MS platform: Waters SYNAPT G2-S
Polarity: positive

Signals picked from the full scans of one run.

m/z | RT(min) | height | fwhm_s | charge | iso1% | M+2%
138.103 | 12.76 | 1.0e3 | 231 | - | - | -
111.092 | 12.76 | 8.3e2 | 216 | - | - | -
229.069 | 12.76 | 5.1e2 | 44 | - | - | -
216.128 | 12.76 | 4.8e2 | 60 | - | - | -
393.298 | 12.76 | 4.4e2 | 56 | - | - | -
352.103 | 12.76 | 3.8e2 | 31 | - | - | -
227.128 | 12.76 | 3.6e2 | 48 | - | - | -
337.236 | 12.76 | 3.4e2 | 67 | - | - | -
241.177 | 12.76 | 3.3e2 | 80 | - | - | -
277.105 | 12.76 | 3.3e2 | 72 | - | - | -
153.114 | 12.76 | 3.2e2 | 147 | - | - | -
165.139 | 12.76 | 3.0e2 | 119 | - | - | -
152.083 | 12.76 | 3.0e2 | 67 | - | - | -
127.087 | 12.76 | 2.9e2 | 59 | - | - | -
272.153 | 12.76 | 2.9e2 | 64 | - | - | -
214.113 | 12.76 | 2.5e2 | 56 | - | - | -
157.084 | 12.76 | 2.4e2 | 79 | - | - | -
171.063 | 12.76 | 2.0e2 | 31 | - | - | -
265.142 | 12.76 | 1.8e2 | 24 | - | - | -
259.116 | 12.82 | 4.2e2 | 71 | - | - | -
149.108 | 12.82 | 4.1e2 | 187 | - | - | -
467.205 | 12.82 | 3.7e2 | 23 | - | - | -
283.225 | 12.82 | 3.3e2 | 48 | - | - | -
400.219 | 12.82 | 3.2e2 | 56 | - | - | -
289.153 | 12.82 | 3.2e2 | 36 | - | - | -
359.203 | 12.82 | 3.0e2 | 28 | - | - | -
274.167 | 12.82 | 3.0e2 | 32 | - | - | -
190.134 | 12.82 | 3.0e2 | 203 | - | - | -
262.113 | 12.82 | 2.5e2 | 39 | - | - | -
163.123 | 12.82 | 2.4e2 | 28 | - | - | -
329.231 | 12.82 | 2.3e2 | 56 | - | - | -
376.261 | 12.82 | 2.1e2 | 59 | - | - | -
158.097 | 12.90 | 9.8e2 | 239 | - | - | -
136.113 | 12.90 | 7.6e2 | 128 | - | - | -
150.091 | 12.90 | 3.6e2 | 103 | - | - | -
421.145 | 12.90 | 3.2e2 | 44 | - | - | -
262.182 | 12.90 | 3.0e2 | 24 | - | - | -
284.331 | 12.90 | 2.4e2 | 75 | - | - | -
179.095 | 12.90 | 1.3e2 | 41 | - | - | -
399.180 | 12.95 | 3.8e2 | 23 | - | - | -
415.151 | 12.95 | 3.4e2 | 23 | - | - | -
305.158 | 12.95 | 3.1e2 | 52 | - | - | -
206.192 | 12.95 | 2.5e2 | 28 | - | - | -
101.965 | 12.95 | 2.0e2 | 20 | - | - | -
331.209 | 13.03 | 7.7e2 | 56 | - | - | -
135.004 | 13.03 | 5.3e2 | 63 | - | - | -
181.109 | 13.03 | 2.6e2 | 21 | - | - | -
368.424 | 13.03 | 2.5e2 | 16 | - | - | -
257.100 | 13.03 | 2.3e2 | 23 | - | - | -
317.121 | 13.09 | 1.8e3 | 248 | - | - | -
107.968 | 13.09 | 5.9e2 | 43 | - | - | -
123.941 | 13.09 | 5.4e2 | 31 | - | - | -
139.098 | 13.09 | 4.4e2 | 143 | - | - | -
384.843 | 13.17 | 8.8e2 | 15 | - | - | -
112.896 | 13.17 | 7.7e2 | 31 | - | - | -
264.844 | 13.17 | 6.4e2 | 23 | - | - | -
139.915 | 13.17 | 6.0e2 | 28 | - | - | -
152.119 | 13.17 | 4.9e2 | 35 | - | - | -
200.863 | 13.17 | 4.8e2 | 63 | - | - | -
107.061 | 13.17 | 4.6e2 | 33 | - | - | -
845.698 | 13.17 | 4.1e2 | 20 | - | - | -
166.109 | 13.17 | 4.0e2 | 52 | - | - | -
154.098 | 13.17 | 2.7e2 | 79 | - | - | -
371.163 | 13.22 | 1.9e3 | 17 | - | - | -
146.981 | 13.22 | 1.7e3 | 115 | - | - | -
213.112 | 13.22 | 1.6e3 | 23 | - | - | -
216.923 | 13.22 | 1.4e3 | 23 | - | - | -
148.088 | 13.22 | 1.4e3 | 56 | - | - | -
368.871 | 13.22 | 1.4e3 | 15 | - | - | -
420.885 | 13.22 | 1.3e3 | 12 | - | - | -
248.871 | 13.22 | 1.3e3 | 12 | - | - | -
352.898 | 13.22 | 1.3e3 | 15 | - | - | -
354.285 | 13.22 | 9.4e2 | 187 | - | - | -
572.834 | 13.22 | 8.8e2 | 12 | - | - | -
682.795 | 13.22 | 8.2e2 | 15 | - | - | -
387.136 | 13.22 | 7.9e2 | 17 | - | - | -
410.848 | 13.22 | 7.8e2 | 12 | - | - | -
353.219 | 13.22 | 7.7e2 | 25 | - | - | -
447.901 | 13.22 | 7.7e2 | 15 | - | - | -
244.923 | 13.22 | 6.0e2 | 12 | - | - | -
370.869 | 13.22 | 5.8e2 | 20 | - | - | -
766.753 | 13.22 | 5.7e2 | 17 | - | - | -
290.074 | 13.22 | 5.6e2 | 20 | - | - | -
588.806 | 13.22 | 4.6e2 | 40 | - | - | -
395.890 | 13.22 | 4.1e2 | 43 | - | - | -
130.160 | 13.22 | 3.9e2 | 63 | - | - | -
520.818 | 13.22 | 3.8e2 | 20 | - | - | -
114.894 | 13.22 | 3.6e2 | 28 | - | - | -
606.785 | 13.22 | 2.5e2 | 20 | - | - | -
745.592 | 13.22 | 2.4e2 | 23 | - | - | -
292.073 | 13.22 | 2.4e2 | 126 | - | - | -
271.166 | 13.28 | 1.4e3 | 12 | - | - | -
166.098 | 13.28 | 1.2e3 | 17 | - | - | -
231.124 | 13.28 | 9.2e2 | 20 | - | - | -
761.571 | 13.28 | 8.0e2 | 33 | - | - | -
125.072 | 13.28 | 6.2e2 | 36 | - | - | -
336.192 | 13.28 | 5.7e2 | 17 | - | - | -
189.114 | 13.36 | 1.0e3 | 32 | - | - | -
105.963 | 13.42 | 1.5e3 | 23 | - | - | -
112.967 | 13.42 | 1.5e3 | 23 | - | - | -
144.993 | 13.42 | 1.3e3 | 67 | - | - | -
160.950 | 13.42 | 1.3e3 | 20 | - | - | -
125.965 | 13.42 | 1.3e3 | 20 | - | - | -
133.064 | 13.42 | 1.2e3 | 16 | - | - | -
197.893 | 13.42 | 9.3e2 | 16 | - | - | -
121.958 | 13.42 | 8.9e2 | 23 | - | - | -
206.885 | 13.42 | 3.3e2 | 36 | - | - | -
184.885 | 13.50 | 1.4e3 | 16 | - | - | -
156.891 | 13.50 | 1.0e3 | 16 | - | - | -
197.917 | 13.50 | 7.4e2 | 36 | - | - | -
213.889 | 13.56 | 6.9e2 | 28 | - | - | -
127.979 | 13.64 | 5.0e2 | 28 | - | - | -
115.980 | 13.64 | 4.8e2 | 32 | - | - | -
131.951 | 13.69 | 1.6e3 | 39 | - | - | -
111.969 | 13.69 | 1.5e3 | 32 | - | - | -
247.892 | 13.69 | 1.4e3 | 36 | - | - | -
201.888 | 13.69 | 1.4e3 | 47 | - | - | -
135.993 | 13.69 | 1.1e3 | 28 | - | - | -
219.898 | 13.69 | 7.9e2 | 20 | - | - | -
258.888 | 13.69 | 7.1e2 | 39 | - | - | -
116.928 | 13.69 | 5.1e2 | 12 | - | - | -
185.892 | 13.69 | 5.0e2 | 31 | - | - | -
187.405 | 13.69 | 4.9e2 | 15 | - | - | -
100.933 | 13.69 | 4.3e2 | 41 | - | - | -
130.008 | 13.69 | 4.2e2 | 12 | - | - | -
246.862 | 13.69 | 4.0e2 | 28 | - | - | -
155.960 | 13.69 | 3.7e2 | 23 | - | - | -
173.871 | 13.69 | 3.6e2 | 24 | - | - | -
396.789 | 13.69 | 3.4e2 | 28 | - | - | -
453.783 | 13.69 | 3.2e2 | 15 | - | - | -
152.923 | 13.69 | 3.1e2 | 51 | - | - | -
290.858 | 13.69 | 3.1e2 | 20 | - | - | -
154.991 | 13.69 | 2.9e2 | 24 | - | - | -
408.852 | 13.69 | 2.7e2 | 31 | - | - | -
206.948 | 13.69 | 2.3e2 | 42 | - | - | -
170.982 | 13.69 | 2.1e2 | 47 | - | - | -
251.907 | 13.69 | 1.9e2 | 34 | - | - | -
124.956 | 13.75 | 1.1e3 | 31 | - | - | -
275.888 | 13.75 | 1.1e3 | 32 | - | - | -
303.884 | 13.75 | 9.9e2 | 32 | - | - | -
145.930 | 13.75 | 8.8e2 | 36 | - | - | -
276.885 | 13.75 | 7.0e2 | 39 | - | - | -
150.915 | 13.75 | 6.6e2 | 31 | - | - | -
136.463 | 13.75 | 6.5e2 | 15 | - | - | -
149.957 | 13.75 | 6.5e2 | 31 | - | - | -
218.868 | 13.75 | 6.3e2 | 32 | - | - | -
188.938 | 13.75 | 5.8e2 | 28 | - | - | -
217.861 | 13.75 | 5.7e2 | 28 | - | - | -
322.889 | 13.75 | 5.5e2 | 28 | - | - | -
172.862 | 13.75 | 4.8e2 | 28 | - | - | -
196.411 | 13.75 | 4.8e2 | 31 | - | - | -
177.902 | 13.75 | 4.5e2 | 36 | - | - | -
280.868 | 13.75 | 3.5e2 | 28 | - | - | -
149.928 | 13.75 | 3.5e2 | 42 | - | - | -
263.872 | 13.75 | 3.1e2 | 24 | - | - | -
192.922 | 13.75 | 3.1e2 | 23 | - | - | -
174.878 | 13.75 | 3.0e2 | 31 | - | - | -
240.391 | 13.75 | 2.9e2 | 20 | - | - | -
169.932 | 13.75 | 2.7e2 | 28 | - | - | -
224.908 | 13.75 | 2.4e2 | 28 | - | - | -
140.972 | 13.75 | 2.3e2 | 20 | - | - | -
210.408 | 13.75 | 2.0e2 | 28 | - | - | -
101.940 | 13.83 | 1.3e3 | 39 | - | - | -
307.860 | 13.83 | 1.1e3 | 52 | - | - | -
279.865 | 13.83 | 8.4e2 | 44 | - | - | -
411.756 | 13.83 | 7.5e2 | 23 | - | - | -
193.917 | 13.83 | 7.2e2 | 36 | - | - | -
234.863 | 13.83 | 6.6e2 | 47 | - | - | -
222.960 | 13.83 | 6.6e2 | 39 | - | - | -
186.956 | 13.83 | 5.7e2 | 47 | - | - | -
258.884 | 13.83 | 4.3e2 | 39 | - | - | -
308.857 | 13.83 | 2.3e2 | 24 | - | - | -
199.943 | 13.83 | 1.9e2 | 48 | - | - | -
156.993 | 13.83 | 1.6e2 | 36 | - | - | -
392.816 | 13.88 | 6.8e2 | 44 | - | - | -
149.907 | 13.88 | 6.6e2 | 31 | - | - | -
293.856 | 13.88 | 4.1e2 | 36 | - | - | -
238.935 | 13.88 | 4.0e2 | 24 | - | - | -
234.945 | 13.88 | 3.0e2 | 24 | - | - | -
128.970 | 13.88 | 2.8e2 | 31 | - | - | -
112.978 | 13.88 | 2.6e2 | 21 | - | - | -
396.793 | 13.88 | 2.4e2 | 50 | - | - | -
124.975 | 13.88 | 2.4e2 | 28 | - | - | -
287.918 | 13.88 | 2.3e2 | 23 | - | - | -
197.910 | 13.96 | 4.4e2 | 44 | - | - | -
453.789 | 13.96 | 4.0e2 | 23 | - | - | -
173.931 | 13.96 | 4.0e2 | 31 | - | - | -
177.968 | 13.96 | 4.0e2 | 39 | - | - | -
270.909 | 13.96 | 3.5e2 | 39 | - | - | -
165.922 | 13.96 | 2.9e2 | 44 | - | - | -
157.962 | 13.96 | 2.1e2 | 52 | - | - | -
201.956 | 14.02 | 7.9e2 | 71 | - | - | -
219.930 | 14.02 | 4.9e2 | 59 | - | - | -
192.930 | 14.02 | 3.8e2 | 36 | - | - | -
243.900 | 14.02 | 2.9e2 | 52 | - | - | -
110.961 | 14.02 | 2.6e2 | 55 | - | - | -
127.974 | 14.02 | 2.6e2 | 36 | - | - | -
251.899 | 14.02 | 2.1e2 | 24 | - | - | -
253.907 | 14.02 | 2.0e2 | 15 | - | - | -
184.942 | 14.02 | 1.3e2 | 28 | - | - | -
277.892 | 14.02 | 1.2e2 | 23 | - | - | -
131.962 | 14.10 | 3.6e2 | 44 | - | - | -
266.916 | 14.10 | 3.3e2 | 36 | - | - | -
173.980 | 14.10 | 2.3e2 | 24 | - | - | -
197.899 | 14.10 | 2.0e2 | 23 | - | - | -
213.923 | 14.15 | 8.3e2 | 80 | - | - | -
210.939 | 14.15 | 3.4e2 | 44 | - | - | -
367.823 | 14.15 | 2.7e2 | 23 | - | - | -
169.906 | 14.15 | 2.4e2 | 52 | - | - | -
246.893 | 14.15 | 2.0e2 | 55 | - | - | -
220.116 | 14.15 | 1.8e2 | 40 | - | - | -
290.861 | 14.15 | 1.8e2 | 24 | - | - | -
357.849 | 14.15 | 1.3e2 | 23 | - | - | -
312.844 | 14.15 | 1.3e2 | 31 | - | - | -
207.932 | 14.15 | 1.1e2 | 23 | - | - | -
211.107 | 14.21 | 1.3e2 | 36 | - | - | -
227.939 | 14.29 | 2.9e2 | 28 | - | - | -
168.925 | 14.29 | 1.8e2 | 39 | - | - | -
235.875 | 14.29 | 1.5e2 | 32 | - | - | -
217.896 | 14.29 | 1.2e2 | 24 | - | - | -
133.912 | 14.34 | 4.5e2 | 55 | - | - | -
192.933 | 14.34 | 4.1e2 | 55 | - | - | -
385.842 | 14.34 | 2.2e2 | 31 | - | - | -
287.922 | 14.42 | 3.3e2 | 23 | - | - | -
394.852 | 14.42 | 2.1e2 | 47 | - | - | -
210.932 | 14.48 | 2.3e2 | 55 | - | - | -
161.097 | 14.48 | 1.4e2 | 21 | - | - | -
282.903 | 14.48 | 1.4e2 | 27 | - | - | -
113.952 | 14.48 | 1.3e2 | 23 | - | - | -
189.948 | 14.56 | 1.1e2 | 31 | - | - | -
142.931 | 14.67 | 2.0e2 | 35 | - | - | -
